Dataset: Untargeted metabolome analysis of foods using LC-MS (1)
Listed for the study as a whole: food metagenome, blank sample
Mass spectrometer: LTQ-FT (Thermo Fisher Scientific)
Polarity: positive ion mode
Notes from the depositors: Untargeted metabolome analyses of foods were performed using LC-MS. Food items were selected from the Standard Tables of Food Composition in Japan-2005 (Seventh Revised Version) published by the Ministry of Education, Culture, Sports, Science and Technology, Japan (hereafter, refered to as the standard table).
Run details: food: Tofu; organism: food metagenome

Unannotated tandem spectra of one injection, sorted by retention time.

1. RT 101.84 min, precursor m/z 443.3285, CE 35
peak_mz & norm. int. \\
146.0261 & 82 \\
159.0356 & 55 \\
188.0079 & 508 \\
204.9834 & 999 \\
397.3652 & 224 \\
425.2423 & 579 \\

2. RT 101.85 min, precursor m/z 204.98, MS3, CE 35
peak_mz & norm. int. \\
188.0749 & 999 \\

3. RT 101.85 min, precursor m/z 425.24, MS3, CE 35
peak_mz & norm. int. \\
131.8727 & 55 \\
159.0271 & 203 \\
187.1198 & 281 \\
188.1518 & 78 \\
215.2337 & 29 \\
364.5658 & 30 \\
379.4673 & 735 \\
383.5243 & 45 \\
397.3150 & 999 \\
407.3156 & 335 \\

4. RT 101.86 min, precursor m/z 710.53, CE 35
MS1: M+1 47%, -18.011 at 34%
peak_mz & norm. int. \\
293.3017 & 211 \\
367.3165 & 159 \\
521.4226 & 280 \\
531.4973 & 169 \\
535.4200 & 168 \\
543.4907 & 479 \\
561.3900 & 805 \\
625.4628 & 480 \\
642.8632 & 187 \\
643.4758 & 785 \\
660.4835 & 484 \\
661.5098 & 999 \\
675.3874 & 166 \\
679.4523 & 153 \\

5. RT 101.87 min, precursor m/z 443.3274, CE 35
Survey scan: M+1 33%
peak_mz & norm. int. \\
146.1033 & 80 \\
159.0634 & 61 \\
188.0471 & 491 \\
204.9972 & 999 \\
326.1346 & 26 \\
397.2910 & 265 \\
425.2966 & 561 \\
426.2652 & 31 \\

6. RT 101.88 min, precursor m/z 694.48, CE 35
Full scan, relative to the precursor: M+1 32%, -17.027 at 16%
peak_mz & norm. int. \\
367.4258 & 90 \\
506.5179 & 88 \\
529.4308 & 229 \\
609.5636 & 200 \\
626.6399 & 430 \\
627.6352 & 805 \\
641.6005 & 155 \\
644.5114 & 124 \\
645.3788 & 407 \\
659.0200 & 164 \\
659.6896 & 748 \\
663.4484 & 999 \\
675.5233 & 102 \\
676.4722 & 154 \\

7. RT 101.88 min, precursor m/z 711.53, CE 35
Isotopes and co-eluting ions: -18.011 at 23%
peak_mz & norm. int. \\
293.3476 & 159 \\
351.3492 & 170 \\
505.4541 & 154 \\
521.4346 & 181 \\
543.3375 & 490 \\
544.3883 & 209 \\
561.3879 & 944 \\
562.3828 & 262 \\
625.5118 & 261 \\
626.5032 & 149 \\
643.3893 & 869 \\
644.5638 & 420 \\
661.5013 & 999 \\
662.5522 & 292 \\

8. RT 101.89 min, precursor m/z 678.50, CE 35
peak_mz & norm. int. \\
349.3578 & 226 \\
371.3025 & 314 \\
467.2661 & 286 \\
505.3177 & 309 \\
543.4816 & 276 \\
573.2544 & 220 \\
611.2170 & 339 \\
625.3823 & 423 \\
629.2452 & 282 \\
643.3135 & 252 \\
646.3226 & 265 \\
659.8576 & 639 \\
660.8168 & 999 \\
661.5465 & 359 \\

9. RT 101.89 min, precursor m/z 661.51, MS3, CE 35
peak_mz & norm. int. \\
231.2339 & 97 \\
275.2270 & 173 \\
277.3436 & 163 \\
293.2689 & 169 \\
351.4215 & 102 \\
367.3594 & 199 \\
383.4656 & 72 \\
531.4274 & 107 \\
555.3702 & 80 \\
561.3792 & 123 \\
625.5360 & 268 \\
633.2170 & 105 \\
633.8635 & 97 \\
643.5378 & 999 \\

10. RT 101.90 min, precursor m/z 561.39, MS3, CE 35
peak_mz & norm. int. \\
189.2286 & 442 \\
251.3846 & 296 \\
253.3212 & 738 \\
293.5673 & 999 \\
441.8271 & 839 \\
443.7382 & 643 \\
447.2039 & 331 \\
469.4854 & 133 \\
533.4813 & 382 \\
543.4741 & 792 \\

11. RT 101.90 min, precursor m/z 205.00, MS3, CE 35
peak_mz & norm. int. \\
188.1024 & 999 \\

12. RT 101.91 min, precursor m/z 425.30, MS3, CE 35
peak_mz & norm. int. \\
131.9947 & 23 \\
159.0772 & 229 \\
187.1231 & 264 \\
188.0275 & 47 \\
341.2969 & 26 \\
379.4504 & 593 \\
380.5217 & 36 \\
383.2840 & 32 \\
397.3159 & 999 \\
407.4115 & 294 \\

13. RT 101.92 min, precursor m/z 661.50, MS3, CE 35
peak_mz & norm. int. \\
275.1772 & 165 \\
349.2538 & 119 \\
351.5811 & 448 \\
367.5428 & 384 \\
369.2769 & 353 \\
407.4081 & 139 \\
531.4509 & 545 \\
559.9558 & 287 \\
561.5792 & 147 \\
569.5689 & 181 \\
587.5059 & 355 \\
625.4467 & 417 \\
633.8360 & 228 \\
643.4116 & 999 \\

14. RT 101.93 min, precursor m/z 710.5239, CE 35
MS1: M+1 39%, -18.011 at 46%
peak_mz & norm. int. \\
293.1964 & 169 \\
367.4232 & 183 \\
505.4755 & 229 \\
521.5240 & 276 \\
531.4325 & 324 \\
535.4759 & 204 \\
543.3746 & 418 \\
561.4178 & 613 \\
625.5364 & 411 \\
642.9387 & 398 \\
643.6072 & 667 \\
660.6240 & 759 \\
661.6121 & 999 \\
679.3164 & 187 \\

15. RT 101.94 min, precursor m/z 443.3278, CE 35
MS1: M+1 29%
peak_mz & norm. int. \\
146.0580 & 58 \\
159.1215 & 70 \\
188.0182 & 539 \\
205.0004 & 999 \\
397.2809 & 251 \\
424.7843 & 87 \\
425.4421 & 474 \\

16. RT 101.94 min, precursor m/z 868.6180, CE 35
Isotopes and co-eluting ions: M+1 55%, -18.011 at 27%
peak_mz & norm. int. \\
489.3498 & 336 \\
537.3837 & 257 \\
543.5413 & 999 \\
661.5174 & 235 \\
697.6146 & 341 \\
701.3271 & 437 \\
715.9017 & 308 \\
727.4118 & 236 \\
769.4596 & 245 \\
801.3943 & 334 \\
815.7191 & 329 \\
819.6912 & 313 \\
833.6193 & 375 \\
850.4913 & 443 \\

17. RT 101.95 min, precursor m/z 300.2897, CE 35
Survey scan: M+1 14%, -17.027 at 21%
peak_mz & norm. int. \\
283.3336 & 999 \\

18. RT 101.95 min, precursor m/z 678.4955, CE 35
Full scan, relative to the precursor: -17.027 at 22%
peak_mz & norm. int. \\
237.2780 & 198 \\
367.3585 & 319 \\
505.4479 & 216 \\
533.3581 & 227 \\
549.5762 & 186 \\
607.5987 & 657 \\
622.3183 & 456 \\
625.2783 & 227 \\
625.9290 & 392 \\
642.9570 & 778 \\
647.4776 & 205 \\
659.7437 & 425 \\
660.6602 & 997 \\
661.4808 & 999 \\

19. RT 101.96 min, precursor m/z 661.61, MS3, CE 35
peak_mz & norm. int. \\
277.3488 & 710 \\
282.8375 & 236 \\
293.2851 & 757 \\
331.4471 & 244 \\
349.3518 & 362 \\
367.1882 & 427 \\
367.8172 & 171 \\
531.2232 & 399 \\
535.0742 & 267 \\
543.4133 & 424 \\
569.5341 & 237 \\
625.5684 & 618 \\
633.6243 & 220 \\
643.4888 & 999 \\

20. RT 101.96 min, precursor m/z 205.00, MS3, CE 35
peak_mz & norm. int. \\
188.0417 & 999 \\

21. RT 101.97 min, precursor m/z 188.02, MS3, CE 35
peak_mz & norm. int. \\
144.0896 & 94 \\
145.9961 & 999 \\
170.0189 & 61 \\

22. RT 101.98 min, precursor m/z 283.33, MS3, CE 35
peak_mz & norm. int. \\
81.0449 & 340 \\
91.0406 & 232 \\
93.4813 & 333 \\
95.0132 & 999 \\
96.9884 & 302 \\
109.1174 & 369 \\
110.9328 & 250 \\
123.0030 & 265 \\
125.0108 & 259 \\
148.9642 & 337 \\
152.9858 & 528 \\
162.9493 & 492 \\
219.3701 & 247 \\
238.1295 & 348 \\

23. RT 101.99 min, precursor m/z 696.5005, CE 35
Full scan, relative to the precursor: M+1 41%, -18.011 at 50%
peak_mz & norm. int. \\
227.1711 & 144 \\
385.2057 & 133 \\
475.4146 & 109 \\
511.5308 & 131 \\
529.5280 & 246 \\
610.2946 & 113 \\
611.5021 & 272 \\
628.4012 & 733 \\
629.5929 & 999 \\
643.6362 & 260 \\
646.3540 & 510 \\
647.3957 & 390 \\
661.4386 & 277 \\
678.7707 & 210 \\

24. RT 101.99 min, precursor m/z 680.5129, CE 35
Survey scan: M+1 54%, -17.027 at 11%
peak_mz & norm. int. \\
279.1971 & 131 \\
331.0797 & 112 \\
435.4867 & 133 \\
489.4653 & 252 \\
546.0197 & 120 \\
613.4266 & 150 \\
627.3331 & 537 \\
631.4897 & 299 \\
644.6055 & 472 \\
645.5341 & 719 \\
648.4785 & 117 \\
661.7689 & 999 \\
662.5982 & 908 \\
663.5065 & 191 \\

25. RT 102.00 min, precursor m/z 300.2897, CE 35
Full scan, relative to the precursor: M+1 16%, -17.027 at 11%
peak_mz & norm. int. \\
269.1425 & 21 \\
282.4708 & 166 \\
283.3026 & 999 \\

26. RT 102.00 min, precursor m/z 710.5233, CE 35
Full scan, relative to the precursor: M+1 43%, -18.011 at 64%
peak_mz & norm. int. \\
383.3145 & 179 \\
505.3945 & 313 \\
531.3321 & 209 \\
535.4197 & 222 \\
543.3192 & 526 \\
561.4688 & 260 \\
625.5361 & 448 \\
628.6245 & 242 \\
642.9120 & 360 \\
643.5737 & 613 \\
660.4561 & 776 \\
661.4711 & 999 \\
679.4036 & 200 \\
693.1738 & 306 \\

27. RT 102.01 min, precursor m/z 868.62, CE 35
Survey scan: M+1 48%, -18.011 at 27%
peak_mz & norm. int. \\
409.4388 & 897 \\
542.4494 & 624 \\
557.4367 & 498 \\
673.7579 & 573 \\
683.7413 & 691 \\
688.2939 & 636 \\
697.4917 & 962 \\
715.5646 & 757 \\
754.6863 & 693 \\
800.5759 & 999 \\
801.7965 & 587 \\
815.6790 & 894 \\
832.4663 & 502 \\
849.9500 & 813 \\

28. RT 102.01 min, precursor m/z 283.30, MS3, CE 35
peak_mz & norm. int. \\
85.0474 & 509 \\
94.7947 & 376 \\
106.8345 & 990 \\
124.8814 & 174 \\
128.9315 & 259 \\
135.2185 & 771 \\
136.9930 & 607 \\
139.2138 & 999 \\
149.1748 & 461 \\
153.1777 & 180 \\
181.0714 & 226 \\
195.2730 & 354 \\
219.7254 & 608 \\
237.4380 & 246 \\

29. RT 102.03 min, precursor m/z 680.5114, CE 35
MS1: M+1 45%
peak_mz & norm. int. \\
507.6752 & 179 \\
529.3935 & 181 \\
532.3790 & 245 \\
613.3266 & 212 \\
627.6149 & 722 \\
631.5382 & 145 \\
644.4195 & 519 \\
645.2333 & 747 \\
649.4170 & 297 \\
652.7628 & 172 \\
653.5037 & 230 \\
661.4047 & 599 \\
662.4835 & 999 \\
663.5027 & 188 \\

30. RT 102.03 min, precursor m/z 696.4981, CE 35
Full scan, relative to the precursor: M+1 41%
peak_mz & norm. int. \\
529.5057 & 157 \\
530.6746 & 83 \\
611.5757 & 191 \\
627.7808 & 93 \\
628.5154 & 999 \\
629.5416 & 674 \\
643.2943 & 122 \\
646.3405 & 481 \\
647.5024 & 362 \\
660.5323 & 90 \\
661.4937 & 135 \\
664.4199 & 197 \\
665.5222 & 188 \\
678.4486 & 107 \\

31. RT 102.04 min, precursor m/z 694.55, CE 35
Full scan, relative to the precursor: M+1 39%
peak_mz & norm. int. \\
367.3682 & 35 \\
521.5289 & 37 \\
529.3970 & 62 \\
544.5633 & 32 \\
559.4591 & 35 \\
609.5795 & 82 \\
626.8590 & 396 \\
627.4847 & 999 \\
641.3900 & 56 \\
644.5761 & 109 \\
645.3563 & 524 \\
659.4876 & 490 \\
663.3389 & 203 \\
677.4360 & 35 \\

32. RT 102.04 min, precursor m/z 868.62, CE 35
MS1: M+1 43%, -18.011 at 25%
peak_mz & norm. int. \\
435.4931 & 402 \\
491.4711 & 401 \\
505.4855 & 422 \\
525.5461 & 350 \\
559.3878 & 723 \\
561.4012 & 500 \\
570.9473 & 353 \\
687.1534 & 427 \\
689.9785 & 346 \\
697.5373 & 481 \\
701.5872 & 441 \\
783.6336 & 919 \\
800.3531 & 999 \\
801.3000 & 455 \\

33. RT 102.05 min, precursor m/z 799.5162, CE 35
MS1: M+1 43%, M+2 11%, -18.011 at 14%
peak_mz & norm. int. \\
505.4146 & 218 \\
514.7737 & 151 \\
553.7994 & 108 \\
609.3618 & 100 \\
611.6580 & 207 \\
627.4387 & 487 \\
649.7125 & 104 \\
685.6192 & 214 \\
699.6318 & 96 \\
711.0349 & 93 \\
755.4644 & 112 \\
756.9828 & 99 \\
762.5289 & 222 \\
781.3896 & 999 \\

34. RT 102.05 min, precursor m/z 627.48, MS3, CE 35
peak_mz & norm. int. \\
177.2334 & 37 \\
178.9451 & 43 \\
220.9541 & 34 \\
277.1942 & 999 \\
295.1956 & 196 \\
331.3925 & 31 \\
351.3110 & 51 \\
367.3487 & 77 \\
383.0972 & 51 \\
385.2341 & 39 \\
433.3830 & 30 \\
513.5043 & 92 \\
553.6209 & 41 \\
609.5941 & 117 \\

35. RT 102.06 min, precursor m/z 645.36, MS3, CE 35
peak_mz & norm. int. \\
263.1477 & 25 \\
336.2578 & 25 \\
351.5482 & 25 \\
367.7320 & 22 \\
401.2545 & 49 \\
455.4450 & 28 \\
521.4183 & 35 \\
529.4196 & 31 \\
531.5742 & 67 \\
626.4007 & 36 \\
627.5317 & 999 \\

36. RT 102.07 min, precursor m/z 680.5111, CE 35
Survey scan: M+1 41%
peak_mz & norm. int. \\
489.6668 & 202 \\
490.8203 & 86 \\
518.5436 & 88 \\
536.4636 & 99 \\
569.3524 & 149 \\
613.6403 & 95 \\
620.4737 & 166 \\
627.5380 & 999 \\
631.4407 & 245 \\
644.6204 & 652 \\
645.4363 & 943 \\
649.2881 & 345 \\
661.4244 & 389 \\
662.5078 & 864 \\

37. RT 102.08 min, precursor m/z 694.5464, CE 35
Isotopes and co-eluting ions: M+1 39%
peak_mz & norm. int. \\
351.2676 & 26 \\
367.2547 & 44 \\
521.4241 & 32 \\
544.4883 & 29 \\
545.4380 & 22 \\
559.5433 & 39 \\
609.4036 & 22 \\
627.4117 & 999 \\
641.5482 & 81 \\
644.8030 & 82 \\
645.4066 & 436 \\
659.5857 & 405 \\
663.5090 & 133 \\
677.5375 & 25 \\

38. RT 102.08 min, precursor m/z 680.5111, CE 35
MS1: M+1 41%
peak_mz & norm. int. \\
324.2793 & 153 \\
428.9185 & 167 \\
530.7259 & 168 \\
596.7775 & 155 \\
627.4585 & 133 \\
628.2959 & 162 \\
645.3177 & 185 \\
646.7583 & 147 \\
649.2888 & 232 \\
653.3611 & 138 \\
662.2814 & 236 \\
663.1081 & 179 \\
663.7299 & 999 \\
664.5606 & 211 \\

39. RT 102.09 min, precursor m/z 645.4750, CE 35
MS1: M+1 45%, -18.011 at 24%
peak_mz & norm. int. \\
366.7851 & 26 \\
435.2541 & 47 \\
449.1700 & 29 \\
489.4081 & 30 \\
521.6600 & 25 \\
531.5223 & 23 \\
557.6557 & 32 \\
560.3963 & 24 \\
575.6117 & 26 \\
586.5646 & 38 \\
596.2117 & 35 \\
600.4661 & 24 \\
609.1848 & 46 \\
627.4553 & 999 \\

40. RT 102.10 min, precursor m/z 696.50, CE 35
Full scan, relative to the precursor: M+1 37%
peak_mz & norm. int. \\
521.6133 & 60 \\
529.5018 & 134 \\
611.4824 & 163 \\
627.7796 & 125 \\
628.5042 & 999 \\
629.5871 & 802 \\
643.4960 & 63 \\
646.3815 & 512 \\
647.3786 & 359 \\
660.5855 & 133 \\
661.4954 & 220 \\
664.6575 & 80 \\
665.3776 & 140 \\
678.7558 & 75 \\

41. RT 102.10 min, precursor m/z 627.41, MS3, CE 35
peak_mz & norm. int. \\
179.2955 & 85 \\
185.1259 & 52 \\
221.2798 & 93 \\
259.3284 & 88 \\
277.3068 & 999 \\
279.2088 & 45 \\
295.2643 & 215 \\
333.3979 & 83 \\
351.1029 & 57 \\
401.5933 & 47 \\
513.3619 & 126 \\
517.3068 & 49 \\
553.4265 & 39 \\
609.5433 & 160 \\

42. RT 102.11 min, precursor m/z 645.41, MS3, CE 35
peak_mz & norm. int. \\
227.0241 & 61 \\
292.8935 & 27 \\
309.2849 & 20 \\
351.2723 & 47 \\
473.6246 & 20 \\
511.6823 & 37 \\
521.0813 & 30 \\
529.3475 & 36 \\
531.2405 & 34 \\
535.6070 & 32 \\
545.5854 & 38 \\
609.5566 & 60 \\
627.5421 & 999 \\

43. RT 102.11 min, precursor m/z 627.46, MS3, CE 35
peak_mz & norm. int. \\
273.1017 & 64 \\
277.2031 & 290 \\
333.1478 & 66 \\
385.4741 & 66 \\
432.3240 & 87 \\
439.5715 & 63 \\
441.1577 & 102 \\
483.3996 & 120 \\
493.6090 & 57 \\
513.3876 & 98 \\
535.6210 & 149 \\
553.5515 & 58 \\
571.7005 & 144 \\
609.5441 & 999 \\

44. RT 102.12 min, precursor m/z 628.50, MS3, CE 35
peak_mz & norm. int. \\
179.2635 & 130 \\
241.5061 & 183 \\
259.0526 & 145 \\
277.2049 & 999 \\
278.1813 & 415 \\
317.6901 & 117 \\
374.3730 & 186 \\
408.6476 & 406 \\
410.3663 & 193 \\
441.3483 & 136 \\
502.3630 & 217 \\
537.3706 & 167 \\
544.2181 & 262 \\
611.4442 & 151 \\

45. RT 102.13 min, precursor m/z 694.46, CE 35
peak_mz & norm. int. \\
351.2728 & 43 \\
521.3654 & 43 \\
529.3902 & 38 \\
544.3826 & 50 \\
559.4731 & 40 \\
626.6982 & 236 \\
627.5624 & 999 \\
641.5383 & 47 \\
644.8468 & 208 \\
645.4579 & 383 \\
659.4815 & 419 \\
663.3643 & 175 \\
676.7005 & 28 \\
677.5744 & 29 \\

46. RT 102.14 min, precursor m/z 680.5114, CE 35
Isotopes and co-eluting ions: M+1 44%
peak_mz & norm. int. \\
533.5099 & 194 \\
551.3273 & 225 \\
581.3403 & 195 \\
613.1461 & 188 \\
628.3556 & 199 \\
635.8311 & 221 \\
638.4902 & 167 \\
645.5779 & 211 \\
646.4914 & 376 \\
650.4865 & 334 \\
653.3776 & 191 \\
661.7191 & 183 \\
663.1654 & 999 \\
664.0652 & 197 \\

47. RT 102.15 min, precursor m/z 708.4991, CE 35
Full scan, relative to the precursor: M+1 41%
peak_mz & norm. int. \\
293.2544 & 188 \\
353.3232 & 26 \\
367.2847 & 159 \\
409.3431 & 33 \\
559.4922 & 41 \\
577.4305 & 23 \\
627.4902 & 229 \\
641.5040 & 120 \\
645.3074 & 74 \\
659.5240 & 999 \\
663.4614 & 32 \\
677.4434 & 34 \\

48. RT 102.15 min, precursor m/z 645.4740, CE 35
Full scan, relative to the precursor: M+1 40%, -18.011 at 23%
peak_mz & norm. int. \\
524.3457 & 22 \\
531.5919 & 25 \\
595.3792 & 21 \\
609.4868 & 115 \\
627.4378 & 999 \\
628.3610 & 52 \\

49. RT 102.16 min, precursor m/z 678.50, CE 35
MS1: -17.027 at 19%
peak_mz & norm. int. \\
291.3391 & 117 \\
467.5284 & 112 \\
543.6044 & 159 \\
591.5541 & 128 \\
611.4612 & 115 \\
616.6379 & 162 \\
618.8154 & 144 \\
622.3404 & 194 \\
629.3917 & 235 \\
642.8989 & 253 \\
643.6592 & 270 \\
659.4493 & 235 \\
660.4798 & 999 \\
661.2243 & 802 \\

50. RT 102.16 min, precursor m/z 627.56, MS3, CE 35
peak_mz & norm. int. \\
179.0536 & 49 \\
217.2602 & 60 \\
259.3106 & 66 \\
273.3464 & 85 \\
277.2321 & 999 \\
295.0031 & 79 \\
315.3061 & 67 \\
333.1499 & 53 \\
351.3505 & 221 \\
449.3057 & 53 \\
501.4612 & 70 \\
507.7909 & 54 \\
553.3529 & 54 \\
609.5201 & 195 \\

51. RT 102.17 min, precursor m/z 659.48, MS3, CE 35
peak_mz & norm. int. \\
253.2205 & 40 \\
275.2072 & 60 \\
293.3081 & 999 \\
305.3536 & 69 \\
331.1346 & 30 \\
349.2532 & 163 \\
365.3231 & 114 \\
367.1358 & 51 \\
415.5767 & 40 \\
545.4630 & 33 \\
559.0972 & 35 \\
561.6334 & 48 \\
631.6348 & 452 \\
641.5580 & 238 \\

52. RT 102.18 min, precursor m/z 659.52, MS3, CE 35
peak_mz & norm. int. \\
257.3083 & 24 \\
275.2946 & 178 \\
277.3334 & 25 \\
293.2986 & 999 \\
349.4746 & 162 \\
367.3347 & 134 \\
415.8395 & 22 \\
417.5799 & 24 \\
505.1720 & 24 \\
561.5765 & 32 \\
585.5433 & 23 \\
631.5650 & 917 \\
641.6151 & 275 \\

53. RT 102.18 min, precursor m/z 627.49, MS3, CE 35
peak_mz & norm. int. \\
181.2784 & 112 \\
256.8937 & 138 \\
259.3161 & 155 \\
277.3338 & 999 \\
294.9858 & 264 \\
487.7615 & 89 \\
515.6832 & 54 \\
591.9324 & 117 \\
609.4938 & 451 \\

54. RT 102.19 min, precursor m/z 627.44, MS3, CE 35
peak_mz & norm. int. \\
277.3163 & 342 \\
293.2168 & 274 \\
295.3315 & 160 \\
333.3235 & 225 \\
339.5614 & 207 \\
351.0922 & 270 \\
395.2429 & 150 \\
429.4694 & 190 \\
511.9022 & 140 \\
517.5404 & 147 \\
543.6834 & 407 \\
553.5551 & 223 \\
571.4412 & 734 \\
609.6036 & 999 \\

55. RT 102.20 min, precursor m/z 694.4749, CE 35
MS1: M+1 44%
peak_mz & norm. int. \\
367.3269 & 66 \\
529.5679 & 42 \\
543.4935 & 75 \\
546.5584 & 57 \\
559.4879 & 82 \\
609.5576 & 67 \\
626.2631 & 128 \\
627.5460 & 999 \\
641.5196 & 114 \\
644.7531 & 195 \\
645.4818 & 460 \\
659.5662 & 711 \\
663.4169 & 255 \\
677.2759 & 80 \\

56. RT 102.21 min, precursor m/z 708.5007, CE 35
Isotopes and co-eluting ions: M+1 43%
peak_mz & norm. int. \\
293.2961 & 201 \\
349.4171 & 30 \\
353.2535 & 30 \\
367.2322 & 186 \\
409.3677 & 49 \\
559.5247 & 59 \\
561.4448 & 22 \\
577.5288 & 40 \\
627.6011 & 129 \\
641.5715 & 139 \\
645.3122 & 58 \\
659.5014 & 999 \\
663.1417 & 27 \\
677.2228 & 33 \\

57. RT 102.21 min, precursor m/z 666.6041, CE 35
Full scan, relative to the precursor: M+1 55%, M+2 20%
peak_mz & norm. int. \\
311.2502 & 275 \\
411.6643 & 158 \\
413.4289 & 251 \\
417.3123 & 180 \\
547.6948 & 173 \\
554.3983 & 115 \\
581.8449 & 93 \\
599.5975 & 390 \\
617.5593 & 269 \\
620.7177 & 87 \\
631.4979 & 111 \\
635.1875 & 85 \\
648.4412 & 999 \\
649.5557 & 311 \\

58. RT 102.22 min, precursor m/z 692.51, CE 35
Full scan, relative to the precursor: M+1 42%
peak_mz & norm. int. \\
351.4042 & 40 \\
505.4875 & 68 \\
525.5027 & 46 \\
527.4599 & 46 \\
531.4659 & 189 \\
543.4658 & 436 \\
545.4070 & 564 \\
585.6160 & 40 \\
607.6152 & 184 \\
625.4966 & 999 \\
642.8660 & 109 \\
643.5756 & 365 \\
657.3592 & 41 \\
674.5272 & 92 \\

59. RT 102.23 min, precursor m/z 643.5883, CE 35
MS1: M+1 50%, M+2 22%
peak_mz & norm. int. \\
275.2582 & 56 \\
277.1194 & 46 \\
434.0924 & 43 \\
455.4438 & 37 \\
471.4294 & 59 \\
527.5536 & 55 \\
543.3228 & 63 \\
545.4803 & 131 \\
557.5496 & 45 \\
584.0906 & 39 \\
607.3788 & 104 \\
612.1083 & 39 \\
625.4600 & 999 \\
626.3887 & 107 \\

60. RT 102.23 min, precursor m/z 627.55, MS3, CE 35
peak_mz & norm. int. \\
177.1902 & 76 \\
179.2276 & 59 \\
221.1238 & 57 \\
277.2977 & 999 \\
294.2368 & 96 \\
295.1297 & 380 \\
299.6617 & 94 \\
333.3621 & 58 \\
351.4933 & 81 \\
368.1010 & 90 \\
486.3583 & 70 \\
513.4960 & 86 \\
517.6928 & 67 \\
609.8681 & 170 \\
